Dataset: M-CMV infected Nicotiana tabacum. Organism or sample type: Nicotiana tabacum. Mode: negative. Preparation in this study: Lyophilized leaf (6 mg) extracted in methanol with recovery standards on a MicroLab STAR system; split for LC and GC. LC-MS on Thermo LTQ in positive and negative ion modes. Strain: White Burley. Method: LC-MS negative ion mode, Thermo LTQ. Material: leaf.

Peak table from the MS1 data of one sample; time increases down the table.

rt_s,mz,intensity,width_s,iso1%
247,312.6,6.2e2,6,-
247,714.8,5.9e2,5,-
247,964.8,5.2e2,3,-
247,378.2,5.1e2,8,-
247,635.3,4.8e2,5,-
247,478.4,4.6e2,6,-
247,347.1,4.5e2,17,-
247,550.7,4.3e2,6,-
247,642.3,4.3e2,4,-
248,94.1,1.4e3,149,-
248,493.2,5.8e2,7,-
248,346.1,5.8e2,3,-
248,585.1,5.1e2,3,-
248,317.4,1.8e3,5,-
248,205.1,1.6e3,4,-
248,324.3,9.1e2,4,-
248,263.2,7.2e2,4,-
248,174.1,6.3e2,18,-
248,374.0,6.1e2,8,-
248,731.1,5.9e2,14,-
248,890.6,5.7e2,4,-
248,693.9,5.6e2,2,-
248,767.1,5.4e2,2,-
248,386.6,5.0e2,4,-
248,467.3,4.9e2,3,-
248,691.7,4.8e2,10,-
248,216.2,4.2e2,13,-
249,827.4,2.4e3,3,79
249,203.1,1.6e3,3,-
249,849.5,1.4e3,3,54
249,258.8,7.5e2,5,-
249,218.2,7.3e2,3,-
249,740.0,7.0e2,4,-
249,449.1,2.5e3,3,35
249,402.3,1.5e3,2,-
249,316.0,1.2e3,4,-
249,509.0,7.9e2,4,-
249,955.3,7.0e2,2,-
249,252.2,6.4e2,9,-
249,471.5,6.1e2,10,-
